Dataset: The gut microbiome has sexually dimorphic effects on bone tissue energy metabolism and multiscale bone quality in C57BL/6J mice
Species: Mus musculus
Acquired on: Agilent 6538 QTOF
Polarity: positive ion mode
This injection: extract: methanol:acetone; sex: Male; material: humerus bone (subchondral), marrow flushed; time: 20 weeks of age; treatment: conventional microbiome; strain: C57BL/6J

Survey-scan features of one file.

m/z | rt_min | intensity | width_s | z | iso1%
506.353 | 6.00 | 5.7e3 | 11 | - | -
124.183 | 6.00 | 5.1e3 | 14 | - | -
502.323 | 6.00 | 5.0e3 | 12 | - | -
383.161 | 6.02 | 8.1e3 | 5 | - | -
898.455 | 6.02 | 7.5e3 | 12 | - | -
913.515 | 6.02 | 6.0e3 | 5 | - | -
159.073 | 6.04 | 6.1e3 | 50 | - | -
1009.562 | 6.09 | 6.9e3 | 5 | - | -
838.502 | 6.13 | 7.3e3 | 5 | - | -
840.512 | 6.13 | 6.8e3 | 7 | - | -
337.161 | 6.13 | 6.6e3 | 7 | - | -
766.560 | 6.15 | 8.1e3 | 7 | - | -
838.542 | 6.15 | 5.8e3 | 11 | - | -
167.152 | 6.15 | 5.1e3 | 46 | - | -
124.210 | 6.15 | 4.2e3 | 12 | - | -
718.565 | 6.18 | 8.3e3 | 7 | - | -
814.546 | 6.18 | 4.8e3 | 11 | - | -
728.509 | 6.20 | 5.0e3 | 5 | - | -
909.534 | 6.20 | 3.5e3 | 18 | - | -
120.907 | 6.22 | 8.0e3 | 89 | - | -
220.064 | 6.22 | 7.3e3 | 26 | - | -
788.534 | 6.22 | 4.3e3 | 10 | - | -
113.068 | 6.25 | 5.3e3 | 49 | - | -
130.048 | 6.25 | 3.8e3 | 5 | - | -
774.553 | 6.25 | 3.7e3 | 5 | - | -
226.152 | 6.25 | 3.0e3 | 12 | - | -
137.917 | 6.27 | 3.2e3 | 29 | - | -
125.134 | 6.27 | 3.0e3 | 41 | - | -
548.288 | 6.29 | 3.7e3 | 16 | - | -
124.287 | 6.29 | 3.6e3 | 12 | - | -
138.150 | 6.29 | 2.3e3 | 27 | - | -
124.191 | 6.31 | 5.1e3 | 34 | - | -
790.547 | 6.31 | 4.4e3 | 11 | - | -
450.282 | 6.31 | 3.9e3 | 7 | - | -
853.571 | 6.34 | 6.2e3 | 7 | - | -
852.532 | 6.34 | 3.6e3 | 16 | - | -
856.564 | 6.34 | 2.4e3 | 7 | - | -
139.104 | 6.36 | 7.2e3 | 42 | - | -
139.117 | 6.36 | 6.7e3 | 53 | - | -
122.903 | 6.36 | 4.6e3 | 44 | - | -
141.933 | 6.36 | 3.4e3 | 38 | - | -
130.155 | 6.36 | 2.8e3 | 29 | - | -
124.443 | 6.36 | 2.4e3 | 7 | - | -
124.380 | 6.36 | 2.2e3 | 14 | - | -
851.555 | 6.38 | 2.4e3 | 7 | - | -
124.198 | 6.40 | 4.3e3 | 10 | - | -
114.088 | 6.40 | 2.5e3 | 16 | - | -
123.135 | 6.43 | 4.8e3 | 187 | - | -
460.262 | 6.43 | 1.9e3 | 10 | - | -
134.093 | 6.45 | 4.4e3 | 40 | - | -
124.272 | 6.45 | 3.6e3 | 14 | - | -
123.154 | 6.45 | 2.7e3 | 33 | - | -
305.154 | 6.45 | 2.1e3 | 8 | - | -
186.100 | 6.47 | 6.6e3 | 11 | - | -
545.279 | 6.47 | 3.0e3 | 10 | - | -
230.092 | 6.49 | 4.9e3 | 16 | - | -
217.097 | 6.49 | 4.8e3 | 40 | - | -
650.426 | 6.49 | 4.0e3 | 5 | - | -
603.284 | 6.49 | 3.6e3 | 14 | - | -
166.047 | 6.49 | 2.5e3 | 11 | - | -
568.289 | 6.52 | 7.3e3 | 8 | - | -
102.053 | 6.52 | 5.0e3 | 20 | - | -
148.110 | 6.52 | 4.8e3 | 42 | - | -
643.279 | 6.52 | 3.9e3 | 18 | - | -
124.295 | 6.52 | 3.1e3 | 5 | - | -
116.102 | 6.54 | 2.7e3 | 18 | - | -
124.202 | 6.56 | 3.5e3 | 12 | - | -
146.014 | 6.56 | 2.5e3 | 12 | - | -
124.474 | 6.56 | 1.5e3 | 7 | - | -
113.935 | 6.59 | 4.5e3 | 78 | - | -
149.021 | 6.59 | 4.3e3 | 25 | - | -
835.654 | 6.59 | 3.4e3 | 5 | - | -
120.078 | 6.59 | 3.3e3 | 40 | - | -
334.115 | 6.59 | 3.1e3 | 8 | - | -
366.137 | 6.61 | 6.7e3 | 8 | - | -
107.965 | 6.61 | 5.7e3 | 42 | - | -
344.158 | 6.61 | 5.6e3 | 7 | - | -
121.086 | 6.61 | 3.3e3 | 37 | - | -
104.954 | 6.63 | 2.3e3 | 14 | - | -
358.136 | 6.65 | 8.4e3 | 11 | - | -
137.962 | 6.65 | 7.6e3 | 148 | - | -
380.117 | 6.65 | 6.7e3 | 11 | - | -
203.145 | 6.65 | 3.4e3 | 16 | - | -
623.308 | 6.65 | 3.1e3 | 20 | - | -
126.023 | 6.68 | 4.1e3 | 7 | - | -
110.005 | 6.68 | 3.8e3 | 25 | - | -
314.150 | 6.68 | 3.0e3 | 8 | - | -
192.054 | 6.68 | 3.0e3 | 5 | - | -
324.072 | 6.68 | 2.5e3 | 8 | - | -
221.030 | 6.70 | 7.3e3 | 11 | - | -
127.028 | 6.70 | 5.1e3 | 26 | - | -
343.281 | 6.70 | 4.5e3 | 5 | - | -
129.929 | 6.70 | 2.5e3 | 12 | - | -
725.546 | 6.72 | 8.2e3 | 7 | - | -
198.121 | 6.72 | 4.3e3 | 19 | - | -
109.073 | 6.72 | 2.6e3 | 27 | - | -
132.928 | 6.72 | 2.0e3 | 14 | - | -
608.386 | 6.74 | 4.4e3 | 7 | - | -
110.941 | 6.74 | 3.6e3 | 26 | - | -
331.996 | 6.74 | 3.6e3 | 15 | - | -
